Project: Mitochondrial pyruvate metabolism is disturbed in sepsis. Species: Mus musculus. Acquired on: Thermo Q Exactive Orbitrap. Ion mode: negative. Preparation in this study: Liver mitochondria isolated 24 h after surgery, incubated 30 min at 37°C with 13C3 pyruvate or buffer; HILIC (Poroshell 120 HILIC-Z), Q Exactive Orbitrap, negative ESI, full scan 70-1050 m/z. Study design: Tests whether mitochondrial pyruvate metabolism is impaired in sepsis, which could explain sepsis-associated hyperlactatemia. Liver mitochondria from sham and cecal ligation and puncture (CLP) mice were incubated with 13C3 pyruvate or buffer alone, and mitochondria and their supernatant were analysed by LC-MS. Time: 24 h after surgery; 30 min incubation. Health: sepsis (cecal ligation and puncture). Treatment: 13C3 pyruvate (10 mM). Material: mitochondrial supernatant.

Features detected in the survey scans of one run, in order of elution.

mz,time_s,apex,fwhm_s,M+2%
279.178,1629,5.6e5,17,-
116.928,1629,7.5e6,20,-
237.136,1629,2.7e6,17,-
395.327,1629,4.5e5,23,-
387.212,1629,3.7e5,11,-
207.051,1629,3.5e5,6,-
162.049,1629,3.3e5,22,-
667.618,1630,4.4e5,11,-
340.247,1630,3.2e5,22,-
295.201,1631,3.4e6,23,-
168.103,1631,8.6e5,30,-
169.123,1631,8.2e5,39,-
315.227,1631,7.7e5,20,-
386.253,1631,7.1e5,40,-
386.326,1631,4.8e5,13,-
405.274,1631,4.8e5,40,-
408.308,1631,2.5e6,14,-
422.293,1631,9.6e5,14,-
653.620,1631,8.8e5,11,-
436.309,1631,7.8e5,14,-
366.299,1631,7.0e5,13,-
181.123,1631,6.3e5,26,-
400.288,1631,4.7e5,15,-
260.149,1631,3.9e5,143,-
258.170,1631,3.8e5,13,-
334.237,1632,4.9e6,13,-
340.303,1632,1.6e6,21,-
480.344,1632,1.4e6,22,-
414.369,1632,1.4e6,17,-
666.615,1632,1.1e6,11,-
327.191,1632,8.7e5,14,-
316.211,1632,8.3e5,24,-
607.505,1632,5.6e5,10,-
407.254,1632,3.6e5,22,-
341.170,1632,3.6e5,14,-
469.364,1632,3.6e5,7,-
251.152,1633,3.8e6,15,-
621.521,1633,7.4e5,11,-
134.025,1633,3.4e5,5,-
227.212,1634,9.4e5,11,-
447.133,1634,4.0e5,10,-
238.140,1634,3.6e5,13,-
435.285,1635,2.1e6,16,-
330.182,1635,8.3e5,16,-
410.253,1635,5.9e5,86,-
329.243,1635,2.9e6,14,-
326.315,1635,5.6e5,13,-
278.211,1635,4.5e5,22,-
183.027,1635,3.6e5,10,-
485.432,1635,3.5e5,11,-
415.372,1635,3.3e5,13,-
525.391,1636,8.7e5,9,-
323.185,1636,4.9e5,13,-
364.258,1636,3.6e5,11,-
557.490,1636,9.2e5,8,-
135.045,1636,3.2e5,18,-
570.485,1637,8.9e5,10,-
436.289,1637,4.8e5,17,-
597.521,1637,4.6e5,13,-
461.358,1637,3.7e5,7,-
312.178,1637,3.5e6,12,-
126.129,1637,2.6e6,13,-
325.157,1637,5.6e5,10,-
394.181,1637,4.8e5,11,-
294.217,1637,4.7e5,26,-
290.175,1637,4.3e5,21,-
281.186,1637,3.8e5,23,-
389.300,1637,3.4e5,9,-
579.472,1637,3.4e5,5,-
310.212,1638,4.7e5,11,-
394.270,1639,1.3e6,20,-
609.521,1639,8.4e5,16,-
326.163,1639,5.8e5,12,-
378.227,1639,3.9e5,19,-
117.925,1639,3.2e5,25,-
299.232,1639,1.9e6,21,-
397.306,1639,1.9e6,28,-
194.082,1639,4.3e5,32,-
102.056,1639,3.4e5,28,-
270.206,1640,7.0e6,25,-
330.227,1640,4.3e6,24,-
234.149,1640,7.3e5,18,-
283.201,1640,4.0e5,20,-
252.160,1640,1.8e6,28,-
337.284,1640,1.6e6,25,-
513.391,1640,1.5e6,12,-
306.182,1640,5.0e5,20,-
433.270,1640,4.3e5,37,-
225.168,1640,3.3e5,15,-
540.438,1640,3.2e5,7,-
387.248,1641,8.7e5,18,-
501.390,1641,7.2e5,11,-
313.201,1641,5.4e5,16,-
369.238,1641,1.7e6,17,-
224.201,1643,7.2e5,13,-
340.178,1643,4.6e5,14,-
267.207,1643,4.4e5,18,-
499.375,1643,3.7e5,9,-
362.232,1643,3.2e5,3,-
370.241,1643,4.3e5,13,-
373.261,1644,4.0e5,18,-
329.206,1645,1.2e6,17,-
511.375,1645,7.5e5,17,-
398.309,1645,4.6e5,27,-
444.307,1645,3.7e5,15,-
417.274,1645,4.3e5,75,-
362.279,1646,9.8e5,14,-
251.176,1646,9.6e5,16,-
509.359,1646,7.1e5,32,-
248.165,1646,4.4e5,41,-
401.264,1646,3.7e5,16,-
437.265,1646,3.6e5,32,-
607.506,1646,3.2e5,5,-
419.290,1647,1.0e6,38,-
316.167,1647,7.7e5,17,-
194.155,1647,5.9e5,22,-
494.396,1647,3.9e5,12,-
265.199,1647,3.5e5,22,-
277.180,1648,2.3e6,13,-
325.248,1648,6.2e5,55,-
271.190,1648,3.9e5,13,-
237.116,1648,6.3e5,12,-
451.280,1648,6.1e5,63,-
320.179,1648,4.4e5,28,-
171.122,1648,3.5e5,11,-
136.077,1648,3.4e5,38,-
148.061,1648,3.4e5,25,-
313.248,1649,1.3e6,14,-
167.071,1649,6.0e5,20,-
394.331,1649,3.4e5,11,-
283.190,1650,5.4e5,16,-
130.087,1650,3.5e5,50,-
328.248,1651,1.2e6,24,-
292.154,1651,3.4e5,16,-
420.322,1651,3.2e5,9,-
429.324,1651,7.8e5,46,-
507.344,1651,4.1e5,16,-
352.156,1651,3.6e5,39,-
332.269,1652,8.4e5,18,-
453.369,1652,7.3e6,33,-
287.222,1652,7.5e5,16,-
331.237,1652,6.1e5,16,-
455.312,1652,4.3e5,94,-
250.144,1653,3.8e6,16,-
206.155,1653,5.6e5,17,-
361.247,1653,3.6e5,14,-
439.317,1653,3.5e5,24,-
393.347,1654,7.0e6,50,-
345.229,1654,2.4e6,15,-
536.406,1654,5.5e5,13,-
389.256,1654,4.2e5,55,-
396.238,1654,3.8e5,51,-
495.307,1654,3.4e5,14,-
362.243,1654,4.4e5,17,-
335.232,1654,3.7e5,55,-
309.253,1655,5.3e6,15,-
296.185,1655,3.6e6,29,-
254.212,1655,1.7e6,17,-
347.226,1655,7.6e5,15,-
377.243,1655,3.4e5,32,-
381.274,1655,7.0e6,12,-
348.216,1655,1.6e6,17,-
321.253,1655,7.4e5,22,-
277.191,1655,3.3e5,21,-
372.248,1656,4.4e5,14,-
346.232,1656,5.0e5,12,-
243.196,1656,3.5e5,7,-
193.123,1657,2.1e6,16,-
294.206,1657,2.0e6,19,-
265.180,1657,3.7e5,20,-
212.070,1658,3.2e5,10,-
213.168,1659,3.7e5,14,-
467.312,1659,3.5e5,9,-
349.219,1659,3.4e5,14,-
592.470,1659,7.5e5,10,-
421.269,1660,6.0e5,61,-
345.274,1660,4.2e5,30,-
636.568,1660,4.0e5,11,-
397.269,1660,9.5e5,71,-
344.261,1660,5.0e5,19,-
426.304,1660,3.4e5,6,-
437.337,1661,1.5e6,26,-
436.309,1661,4.1e5,13,-
307.201,1661,4.0e5,18,-
253.180,1661,3.6e5,32,-
194.118,1661,3.3e5,26,-
316.248,1662,1.3e6,17,-
408.308,1662,1.1e6,16,-
357.310,1662,6.0e5,32,-
565.422,1662,5.5e5,11,-
332.185,1662,3.7e5,22,-
364.208,1663,1.0e6,14,-
422.293,1663,4.3e5,16,-
248.201,1663,4.0e5,22,-
282.214,1663,3.2e5,10,-
242.212,1664,3.5e5,9,-
312.216,1664,9.6e6,18,-
394.258,1664,2.1e6,16,-
338.232,1665,4.7e6,16,-
356.261,1665,5.7e5,43,-
482.396,1665,4.7e5,17,-
579.511,1665,4.2e5,10,-
282.198,1665,4.0e5,28,-
401.301,1665,3.8e5,21,-
326.294,1665,3.3e5,11,-
256.166,1665,3.2e5,18,-
172.134,1666,1.5e6,16,-
310.212,1666,3.6e5,12,-
272.222,1667,1.4e6,29,-
277.143,1667,3.9e5,23,-
497.395,1667,3.1e5,16,-
366.227,1667,7.0e5,130,-
338.251,1667,3.5e5,14,-
252.196,1668,2.9e6,17,-
192.139,1668,2.0e6,19,-
255.171,1668,3.4e5,13,-
285.217,1669,6.4e5,19,-
345.237,1669,4.1e5,18,-
324.253,1669,3.4e5,38,-
208.097,1670,6.5e5,17,-
532.375,1670,4.7e5,16,-
481.347,1670,3.1e5,10,-
409.342,1670,7.2e6,13,-
337.248,1670,1.7e6,22,-
294.217,1670,7.0e5,16,-
359.261,1670,3.2e5,11,-
295.238,1671,8.3e5,27,-
256.227,1671,9.5e5,24,-
366.263,1671,4.5e5,14,-
288.217,1672,7.2e5,20,-
407.254,1672,3.3e5,45,-
249.152,1672,3.3e5,12,-
395.363,1673,6.8e5,22,-
274.144,1673,3.6e5,17,-
433.270,1674,3.6e5,85,-
103.040,1674,7.2e6,155,-
408.238,1674,4.0e5,24,-
498.354,1675,1.0e6,14,-
437.301,1675,9.4e5,41,-
396.293,1675,4.7e5,49,-
294.242,1675,1.3e6,15,-
336.216,1675,7.4e5,118,-
451.353,1675,3.9e5,21,-
367.295,1675,3.5e5,34,-
462.150,1675,3.4e5,9,-
376.280,1676,1.1e6,20,-
213.197,1676,1.0e6,16,-
196.170,1676,3.6e5,17,-
104.043,1676,3.2e5,14,-
125.097,1677,9.0e5,43,-
445.199,1677,4.4e5,13,-
401.279,1677,4.6e5,26,-
427.353,1677,4.4e5,25,-
375.277,1678,5.1e6,20,-
308.222,1678,2.6e6,15,-
335.269,1678,9.2e5,31,-
171.139,1678,5.9e6,17,-
211.181,1678,4.7e5,20,-
481.328,1679,1.0e6,33,-
315.170,1679,3.2e5,12,-
413.337,1679,4.0e5,37,-
283.238,1680,2.8e6,16,-
396.274,1680,1.7e6,29,-
428.312,1680,6.5e5,20,-
172.142,1680,6.3e5,17,-
455.384,1680,4.5e5,20,-
244.191,1680,4.5e5,12,-
369.310,1680,4.2e5,19,-
123.012,1680,3.9e5,23,-
384.257,1680,3.5e5,14,-
319.214,1680,3.5e5,11,-
343.258,1681,3.7e6,16,-
323.232,1681,3.0e6,14,-
483.307,1681,4.8e5,20,-
309.225,1681,5.1e5,16,-
377.274,1682,1.5e6,18,-
72.993,1682,3.7e5,217,-
339.300,1682,3.6e6,23,-
413.301,1682,2.2e6,89,-
353.279,1682,1.7e6,29,-
360.237,1682,1.3e6,24,-
383.326,1682,6.7e5,14,-
284.241,1682,4.4e5,16,-
321.225,1682,3.6e5,33,-
332.221,1682,3.2e5,21,-
357.237,1683,3.2e6,16,-
359.253,1683,1.3e6,20,-
313.237,1683,4.5e5,25,-
229.180,1683,3.7e5,13,-
281.142,1683,3.6e5,9,-
469.364,1683,3.3e5,23,-
263.212,1683,1.6e6,14,-
479.312,1683,1.0e6,43,-
383.290,1684,5.7e5,34,-
354.282,1684,3.7e5,20,-
98.061,1684,3.5e5,36,-
209.165,1684,3.1e5,23,-
320.221,1685,1.8e6,36,-
309.206,1685,1.4e6,13,-
285.206,1685,1.3e6,13,-
325.211,1685,1.3e6,16,-
213.074,1685,3.6e5,107,-
169.012,1685,3.2e5,3,-
317.198,1686,9.2e5,13,-
400.269,1686,5.7e5,31,-
391.258,1686,3.7e5,40,-
281.222,1686,8.5e6,14,-
249.149,1686,1.4e6,11,-
260.165,1686,3.8e5,14,-
341.242,1687,6.8e6,14,-
384.237,1687,9.4e5,24,-
300.236,1687,9.0e5,14,-
439.317,1687,7.6e5,18,-
414.369,1687,7.3e5,16,-
385.233,1687,4.9e5,17,-
320.179,1688,9.6e5,16,-
508.375,1689,3.3e5,9,-
329.251,1689,5.2e5,31,-
248.165,1690,1.2e7,13,-
419.104,1690,9.2e5,44,-
246.113,1690,8.4e5,15,-
437.337,1690,4.1e5,17,-
223.145,1690,3.7e5,6,-
299.232,1690,5.0e6,16,-
139.076,1690,3.0e6,14,-
318.182,1690,2.6e6,17,-
262.180,1690,1.3e6,20,-
509.359,1690,9.6e5,17,-
268.227,1690,8.7e5,18,-
412.317,1690,5.1e5,18,-
316.211,1690,4.8e5,22,-
315.263,1690,4.5e5,24,-
335.209,1690,4.1e5,16,-
356.206,1690,3.2e5,11,-
328.247,1691,2.4e6,30,-
368.242,1691,1.7e6,75,-
456.307,1691,5.5e5,13,-
370.222,1691,5.5e5,17,-
136.077,1691,3.5e5,138,-
405.259,1692,5.1e5,37,-
409.306,1693,7.9e6,12,-
330.227,1693,3.1e6,18,8
126.092,1693,5.7e5,17,-
329.214,1693,4.1e5,11,-
369.246,1693,3.9e5,26,-
141.092,1693,1.2e7,22,-
315.227,1693,4.0e5,18,-
372.274,1694,3.3e5,13,-
263.164,1694,3.5e5,12,-
510.464,1694,3.2e5,12,-
320.198,1695,3.6e6,20,31
511.375,1695,8.9e5,18,-
256.191,1695,3.6e5,24,-
149.045,1695,3.2e5,11,-
252.160,1696,2.3e6,14,-
310.237,1696,2.2e6,13,-
279.207,1697,2.2e6,15,-
110.976,1697,9.6e5,140,-
296.222,1697,8.3e5,49,-
328.222,1697,4.2e5,18,-
277.143,1697,3.6e5,14,-
323.195,1697,5.9e5,13,-
422.301,1697,4.5e5,17,-
318.206,1698,3.6e5,18,-
212.080,1698,3.3e5,43,-
403.235,1699,3.8e5,14,-
264.196,1699,2.5e6,18,-
183.139,1699,1.0e6,45,-
469.328,1699,8.8e5,14,-
257.211,1699,4.5e5,17,-
427.280,1700,2.0e6,20,-
361.269,1700,6.8e5,12,-
313.077,1700,4.7e5,12,-
463.317,1701,1.5e6,17,-
359.082,1701,6.8e5,30,-
287.233,1701,3.6e5,13,-
100.926,1701,3.3e5,18,-
227.212,1701,3.2e5,10,-
484.411,1702,5.8e5,14,-
464.320,1702,3.9e5,17,-
258.197,1702,3.1e5,13,-
371.253,1704,3.5e6,28,-
108.996,1704,1.5e6,139,-
94.981,1704,4.6e5,122,-
265.199,1704,4.6e5,14,-
251.152,1705,6.5e5,17,-
358.258,1706,3.4e6,20,-
425.301,1706,2.9e6,15,-
407.290,1706,1.4e6,18,-
372.329,1706,9.3e5,21,-
314.232,1706,8.6e5,18,-
186.158,1706,3.4e5,13,-
351.263,1707,1.0e7,14,-
123.081,1707,4.1e5,16,-
374.264,1707,3.3e5,21,-
222.149,1708,9.4e5,18,-
169.017,1708,1.8e6,313,-
479.385,1708,3.7e5,15,-
355.294,1709,7.1e5,24,-
392.363,1709,5.6e5,14,-
